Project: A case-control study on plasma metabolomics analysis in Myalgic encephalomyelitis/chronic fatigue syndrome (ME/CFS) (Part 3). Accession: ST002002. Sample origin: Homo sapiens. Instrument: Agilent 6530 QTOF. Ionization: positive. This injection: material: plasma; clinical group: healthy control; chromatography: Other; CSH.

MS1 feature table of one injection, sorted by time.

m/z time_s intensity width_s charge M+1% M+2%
302.145 656 3.3e3 6 - - -
710.680 657 4.9e3 5 1 50 -
368.272 657 3.9e3 13 - - -
695.649 657 3.8e3 6 - - -
689.563 657 3.5e3 5 - - -
230.139 657 3.3e3 4 - - -
256.821 657 2.7e3 1 - - -
778.589 657 2.5e3 9 - - -
838.789 657 2.4e3 3 - - -
1000.924 657 5.4e3 11 - - -
283.261 657 3.0e3 10 - - -
136.068 657 3.0e3 6 - - -
712.688 657 2.5e3 7 1 71 -
738.711 658 8.8e3 7 1 55 -
956.855 658 4.7e3 9 - - -
726.708 658 3.1e3 7 - - -
712.694 658 2.4e3 7 1 73 -
752.726 658 7.6e3 7 1 68 30
381.281 658 4.2e3 8 - - -
724.696 658 4.1e3 5 - - -
239.146 658 2.1e3 9 - - -
1012.925 659 9.1e3 6 1 65 -
970.876 659 3.1e3 5 1 64 -
985.893 659 2.6e3 6 - - -
435.320 659 5.0e3 46 - - -
1024.922 659 2.6e3 12 - - -
533.905 659 2.6e3 14 - - -
269.244 659 2.3e3 3 - - -
323.196 660 2.5e3 7 - - -
548.921 660 3.3e3 8 - - -
778.600 660 2.4e3 13 - - -
265.144 661 2.4e3 6 - - -
187.060 661 7.3e3 6 - - -
938.903 661 4.1e3 6 - - -
302.143 661 3.6e3 13 - - -
952.911 661 3.6e3 4 - - -
752.565 661 3.3e3 39 - - -
1001.959 661 3.0e3 6 - - -
980.865 662 2.2e3 10 - - -
872.840 662 7.6e3 6 - - -
868.826 663 8.1e3 5 - - -
935.879 663 8.0e3 8 1 39 -
838.780 663 2.9e3 9 - - -
269.249 663 3.0e3 6 - - -
167.148 663 2.7e3 7 - - -
895.782 664 6.1e3 7 - - -
300.148 664 5.1e3 13 - - -
952.922 664 3.8e3 3 - - -
910.855 664 2.5e3 8 - - -
917.830 665 7.9e3 7 - - -
916.831 665 7.5e3 6 - - -
976.915 665 4.3e3 4 - - -
236.165 665 4.2e3 5 - - -
560.954 665 3.0e3 18 - - -
199.172 665 3.5e3 6 - - -
426.200 666 6.2e3 41 - - -
252.226 666 4.1e3 15 - - -
205.185 666 2.1e3 7 - - -
748.041 666 2.4e3 15 - - -
134.099 667 3.2e3 8 - - -
750.705 667 2.5e3 11 - - -
352.106 667 2.4e3 12 - - -
153.137 667 5.1e3 31 - - -
352.252 667 3.6e3 5 - - -
740.729 667 3.1e3 6 - - -
200.073 667 2.9e3 6 - - -
196.864 667 2.6e3 30 - - -
198.181 667 2.3e3 3 - - -
272.271 667 2.2e3 4 - - -
726.709 668 4.0e3 7 1 42 -
381.289 668 2.7e3 4 - - -
987.905 668 2.4e3 3 - - -
238.211 668 5.4e3 25 - - -
258.097 668 4.6e3 8 - - -
195.122 668 4.1e3 22 - - -
187.060 669 7.4e3 23 - - -
194.121 669 3.9e3 4 - - -
924.876 669 2.5e3 4 - - -
250.988 669 2.7e3 13 - - -
924.887 669 2.6e3 7 - - -
752.572 669 2.2e3 6 - - -
467.246 669 2.2e3 5 - - -
303.304 670 4.4e3 4 - - -
894.840 670 2.8e3 18 1 67 -
281.167 670 2.3e3 3 - - -
381.283 670 3.1e3 5 - - -
352.112 670 2.5e3 3 - - -
523.882 671 3.7e3 46 - - -
372.737 671 2.3e3 6 - - -
450.355 671 2.2e3 13 - - -
254.824 671 2.9e3 8 - - -
254.243 671 2.6e3 16 - - -
520.885 671 2.6e3 22 - - -
275.278 672 2.8e3 4 - - -
236.169 672 5.2e3 7 - - -
592.956 672 4.3e3 32 - - -
136.063 672 3.6e3 13 - - -
987.924 672 3.3e3 4 - - -
550.627 673 3.1e3 24 - - -
269.248 673 2.5e3 4 - - -
824.773 673 2.1e3 4 - - -
951.907 673 4.0e3 4 - - -
198.178 673 2.3e3 3 - - -
607.972 673 2.2e3 8 - - -
388.259 673 2.1e3 4 - - -
911.794 674 5.7e3 5 - - -
242.124 674 4.0e3 7 - - -
165.114 674 2.5e3 5 - - -
957.859 675 5.5e3 7 1 69 -
138.906 675 4.6e3 40 - - -
986.909 675 4.0e3 8 1 65 -
302.144 675 3.8e3 11 - - -
545.930 675 2.4e3 38 - - -
973.896 675 2.1e3 7 - - -
935.862 676 7.8e3 5 - - -
923.881 676 7.2e3 11 - - -
920.859 676 7.1e3 6 - - -
956.861 676 4.1e3 9 - - -
924.004 676 3.1e3 14 - - -
126.106 676 2.4e3 5 - - -
945.856 676 2.3e3 6 - - -
937.882 676 5.7e3 4 - - -
228.106 676 4.5e3 5 - - -
925.768 676 3.8e3 6 - - -
151.095 676 3.1e3 7 - - -
198.861 676 2.6e3 34 - - -
300.147 677 5.0e3 5 - - -
236.167 679 4.6e3 31 - - -
551.928 680 4.5e3 43 - - -
766.594 680 2.4e3 10 - - -
754.736 680 4.3e3 7 - - -
506.418 680 2.2e3 6 - - -
780.750 681 3.4e3 5 - - -
544.921 681 2.9e3 50 - - -
249.252 681 2.6e3 14 - - -
961.879 681 2.3e3 4 - - -
957.874 681 2.2e3 3 - - -
258.819 681 2.1e3 8 - - -
741.731 681 2.3e3 6 - - -
1433.280 681 2.1e3 5 - - -
350.291 681 2.1e3 4 - - -
764.724 682 6.8e3 7 1 75 32
727.638 682 6.1e3 6 1 63 -
228.105 682 6.0e3 5 - - -
381.283 682 3.3e3 17 - - -
924.014 682 2.3e3 11 - - -
536.911 682 2.1e3 34 - - -
750.696 682 8.1e3 7 1 37 -
370.352 682 4.9e3 5 - - -
932.881 682 4.1e3 4 - - -
252.231 682 3.2e3 3 - - -
670.641 682 2.4e3 5 - - -
323.198 682 2.3e3 13 - - -
749.694 683 7.1e3 6 - - -
779.743 683 4.7e3 6 - - -
740.727 683 3.6e3 7 - - -
946.891 683 2.5e3 6 - - -
607.975 683 2.5e3 10 - - -
712.693 683 2.3e3 6 - - -
919.851 683 2.2e3 8 - - -
892.830 683 3.8e3 8 1 78 -
936.891 684 2.4e3 4 - - -
242.122 684 3.8e3 9 - - -
918.848 684 3.4e3 7 - - -
250.989 684 2.3e3 2 - - -
165.112 684 2.2e3 5 - - -
254.238 685 2.9e3 8 - - -
314.778 685 2.4e3 17 - - -
195.220 685 2.2e3 39 - - -
230.140 686 2.9e3 16 - - -
205.183 686 2.7e3 11 - - -
344.235 686 2.1e3 10 - - -
239.144 686 2.5e3 3 - - -
165.116 687 2.9e3 4 - - -
238.211 688 4.1e3 9 - - -
140.903 688 2.9e3 38 - - -
315.231 688 2.6e3 4 - - -
560.953 688 2.3e3 5 - - -
454.234 688 2.2e3 4 - - -
138.126 688 4.6e3 19 - - -
205.187 688 3.3e3 12 - - -
283.262 688 3.0e3 4 - - -
254.240 689 2.3e3 3 - - -
254.243 689 3.3e3 4 - - -
194.119 690 3.5e3 25 - - -
381.288 690 3.3e3 4 - - -
250.986 690 2.5e3 14 - - -
936.891 690 2.2e3 16 - - -
548.927 691 3.8e3 39 - - -
950.909 691 5.3e3 10 1 69 32
964.920 691 5.0e3 5 1 66 -
560.950 691 2.7e3 30 - - -
520.883 691 2.5e3 14 - - -
464.378 692 3.5e3 7 - - -
338.092 692 5.5e3 39 - - -
300.143 692 5.4e3 10 - - -
196.866 692 3.1e3 6 - - -
369.346 693 3.0e3 5 - - -
545.933 693 2.7e3 11 - - -
165.109 693 2.4e3 2 - - -
